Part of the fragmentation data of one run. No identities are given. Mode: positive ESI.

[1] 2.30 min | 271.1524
97.022;1%, 98.970;1%, 107.082;1%, 117.068;1%, 117.089;1%, 135.050;1%, 152.109;1%, 158.037;1%, 167.072;1%, 173.095;1%, 195.074;1%, 211.046;1%, 218.052;1%, 220.067;1%, 231.035;1%, 241.134;1%, 245.091;1%, 255.026;1%, 261.024;1%, 261.047;1%, 269.137;1%, 271.153;100%

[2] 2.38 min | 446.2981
89.057;14%, 103.036;5%, 103.072;13%, 109.024;5%, 123.045;5%, 133.082;23%, 147.101;33%, 163.111;5%, 165.090;10%, 175.034;5%, 177.112;22%, 181.063;5%, 189.043;5%, 191.128;10%, 197.114;11%, 265.172;10%, 281.121;6%, 396.696;6%, 426.216;5%, 429.270;100%, 430.273;23%, 446.301;83%

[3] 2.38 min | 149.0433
75.023;11%, 91.054;10%, 119.083;4%, 121.093;7%, 123.040;5%, 131.050;4%, 133.009;41%, 134.005;5%, 149.045;100%

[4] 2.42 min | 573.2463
87.052;6%, 127.031;6%, 133.085;6%, 162.056;6%, 170.047;6%, 204.051;6%, 205.089;6%, 205.144;11%, 207.066;23%, 207.158;7%, 233.109;9%, 255.042;13%, 313.073;10%, 339.043;7%, 372.126;6%, 375.141;9%, 414.993;6%, 422.058;7%, 570.319;76%, 571.314;20%, 571.684;10%, 573.249;100%

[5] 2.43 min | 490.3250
89.054;14%, 103.073;69%, 127.053;17%, 133.092;17%, 147.102;26%, 149.063;16%, 177.053;44%, 177.100;16%, 179.140;21%, 207.062;56%, 209.153;21%, 222.125;16%, 223.139;15%, 225.150;15%, 231.057;19%, 253.166;15%, 349.137;15%, 469.204;17%, 473.303;76%, 474.304;29%, 487.211;100%, 490.326;56%

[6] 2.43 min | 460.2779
97.024;10%, 145.044;11%, 151.035;12%, 165.015;12%, 303.055;15%, 313.074;85%, 314.077;31%, 325.071;16%, 327.083;16%, 328.064;33%, 339.086;14%, 343.083;100%, 344.098;13%, 353.106;18%, 355.085;28%, 367.084;29%, 375.155;10%, 413.186;10%, 427.105;41%, 445.107;15%, 446.113;16%, 460.278;26%

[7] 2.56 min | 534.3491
103.074;13%, 133.087;21%, 147.039;18%, 147.100;18%, 160.076;10%, 161.071;14%, 167.075;13%, 175.040;16%, 177.111;13%, 190.110;11%, 207.063;30%, 215.100;19%, 251.129;16%, 253.185;10%, 291.040;12%, 310.113;11%, 335.097;13%, 517.328;29%, 518.335;18%, 519.827;11%, 531.250;13%, 534.354;100%

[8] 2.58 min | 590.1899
150.090;17%, 177.052;21%, 207.063;17%, 311.153;13%, 335.050;13%, 355.082;14%, 365.101;14%, 387.095;13%, 391.074;15%, 403.085;19%, 439.101;13%, 452.141;13%, 482.770;14%, 526.167;24%, 536.142;18%, 554.168;16%, 555.166;16%, 572.183;32%, 573.186;13%, 587.258;26%, 588.237;14%, 590.188;100%

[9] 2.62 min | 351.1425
85.028;12%, 124.087;11%, 127.001;36%, 127.034;7%, 145.028;8%, 150.965;8%, 177.007;11%, 187.075;7%, 196.055;11%, 203.025;14%, 207.060;13%, 217.017;9%, 247.133;89%, 248.137;19%, 265.147;19%, 271.062;46%, 299.104;12%, 317.217;9%, 332.100;8%, 340.960;12%, 341.074;33%, 351.146;100%

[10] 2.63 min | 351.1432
87.041;11%, 105.066;9%, 111.078;9%, 123.073;14%, 125.053;10%, 126.999;48%, 143.006;10%, 155.134;10%, 158.995;8%, 229.117;8%, 237.093;8%, 247.130;94%, 248.133;27%, 259.081;8%, 261.024;21%, 261.068;14%, 262.061;11%, 265.140;32%, 266.121;8%, 318.061;8%, 345.039;18%, 351.142;100%

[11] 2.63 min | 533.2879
89.056;3%, 103.072;5%, 119.092;3%, 121.101;3%, 131.085;3%, 133.081;5%, 147.099;7%, 160.074;7%, 161.130;3%, 177.104;4%, 201.051;4%, 206.043;4%, 207.054;5%, 227.065;3%, 235.136;4%, 285.088;3%, 319.124;3%, 339.259;5%, 517.323;23%, 518.334;8%, 531.248;3%, 533.288;100%

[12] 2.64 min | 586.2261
127.035;6%, 146.005;6%, 174.045;7%, 175.044;10%, 207.069;17%, 218.118;11%, 261.150;6%, 271.069;6%, 284.178;6%, 299.258;11%, 301.136;7%, 375.180;6%, 380.176;23%, 381.187;7%, 421.061;7%, 569.210;6%, 578.820;6%, 583.276;10%, 583.333;100%, 583.403;7%, 584.329;40%, 586.228;43%

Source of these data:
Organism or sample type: Citrus sinensis
Mass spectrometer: maXis 4G
Material: leaf
Extract: ethanol (100%)
Dataset: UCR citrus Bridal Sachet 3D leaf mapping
